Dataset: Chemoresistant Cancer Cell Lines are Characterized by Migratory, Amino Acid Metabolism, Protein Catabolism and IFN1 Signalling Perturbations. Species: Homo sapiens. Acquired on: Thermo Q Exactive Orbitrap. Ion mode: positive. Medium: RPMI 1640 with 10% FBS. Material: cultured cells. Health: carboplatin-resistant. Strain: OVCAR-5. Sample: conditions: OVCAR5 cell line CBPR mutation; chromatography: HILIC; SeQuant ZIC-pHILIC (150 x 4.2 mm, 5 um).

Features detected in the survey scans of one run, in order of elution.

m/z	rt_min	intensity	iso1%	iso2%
190.1075	7.04	2.2e6	-	-
378.1772	7.04	2.0e6	-	-
91.0543	7.04	2.0e6	-	-
228.0979	7.04	1.9e6	-	-
239.1389	7.04	1.9e6	-	-
237.1344	7.04	1.9e6	-	-
187.0601	7.04	1.7e6	-	-
474.8810	7.04	1.6e6	-	-
226.1075	7.04	1.6e6	-	-
172.0968	7.04	1.6e6	-	-
461.8569	7.04	1.4e6	-	-
203.1391	7.04	1.4e6	-	-
563.8137	7.04	1.3e6	-	-
92.0582	7.04	8.7e5	-	-
124.0525	7.05	3.5e6	-	-
160.0969	7.05	2.9e6	-	-
150.0585	7.05	2.4e6	-	-
247.1078	7.05	2.2e6	-	-
118.0653	7.05	2.1e6	-	-
477.1546	7.05	2.1e6	-	-
260.1857	7.05	1.8e6	-	-
172.0063	7.05	1.5e6	-	-
133.0812	7.05	1.3e6	-	-
243.1340	7.05	9.6e5	-	-
184.0970	7.05	9.3e5	-	-
178.0535	7.05	8.5e5	-	-
142.0863	7.05	7.2e5	-	-
168.0897	7.07	2.0e6	-	-
680.5729	7.07	1.1e6	-	-
402.0706	7.08	1.3e6	-	-
290.1024	7.08	1.1e6	-	-
304.2999	7.08	1.1e6	-	-
670.8994	7.08	8.6e5	-	-
509.1853	7.10	2.4e6	-	-
336.1805	7.10	6.2e5	-	-
252.1090	7.11	2.7e6	-	-
149.0411	7.11	6.0e5	-	-
102.0373	7.11	5.5e5	-	-
146.0813	7.13	1.1e6	-	-
131.0162	7.14	2.1e6	-	-
146.9343	7.14	6.3e5	-	-
188.1282	7.14	5.7e5	-	-
600.4042	7.16	1.3e6	-	-
145.0047	7.17	1.0e6	-	-
732.5537	7.17	9.4e5	-	-
349.2641	7.17	7.4e5	-	-
113.0710	7.17	7.2e5	-	-
209.1648	7.19	7.1e5	-	-
622.9904	7.19	6.5e5	-	-
150.1125	7.19	6.2e5	-	-
130.0863	7.20	1.5e6	-	-
180.0447	7.20	6.0e5	-	-
463.6821	7.20	5.5e5	-	-
177.0411	7.22	8.8e5	-	-
579.9693	7.23	1.8e6	-	-
518.0440	7.23	1.1e6	-	-
116.0708	7.23	9.9e5	-	-
478.1081	7.25	2.0e6	-	-
581.9674	7.25	1.7e6	-	-
144.9584	7.25	1.3e6	-	-
620.9924	7.25	9.6e5	-	-
520.0406	7.25	8.3e5	-	-
235.8884	7.25	7.0e5	-	-
148.0968	7.25	5.8e5	-	-
160.0426	7.26	3.2e6	-	-
127.0390	7.26	3.0e6	-	-
351.2502	7.26	1.1e6	-	-
233.8904	7.26	8.1e5	-	-
234.1335	7.26	7.2e5	-	-
240.7937	7.26	6.2e5	-	-
215.0934	7.26	5.3e5	-	-
276.1957	7.28	1.7e6	-	-
619.9875	7.28	1.4e6	-	-
147.0765	7.28	6.7e5	-	-
597.6392	7.28	6.1e5	-	-
519.0398	7.29	7.9e5	-	-
479.1111	7.29	7.5e5	-	-
517.0397	7.31	1.2e6	-	-
176.0916	7.31	5.7e5	-	-
100.1121	7.34	7.0e5	-	-
174.0584	7.35	1.8e6	-	-
145.0032	7.35	1.8e6	-	-
621.9856	7.35	1.4e6	-	-
368.1386	7.35	8.6e5	-	-
146.9647	7.35	6.9e5	-	-
88.0757	7.35	6.6e5	-	-
276.7278	7.37	1.8e6	39	-
140.0820	7.42	7.3e5	-	-
419.0581	7.42	6.2e5	-	-
244.1543	7.43	1.8e6	-	-
340.7389	7.43	5.9e5	-	-
119.0897	7.43	5.4e5	-	-
144.9980	7.45	3.0e6	-	-
419.7730	7.45	8.6e5	-	-
349.2645	7.45	5.8e5	-	-
332.1221	7.45	5.7e5	-	-
147.0278	7.46	7.7e5	-	-
145.0028	7.49	2.3e6	-	-
233.0919	7.49	6.5e5	-	-
128.9535	7.49	6.0e5	-	-
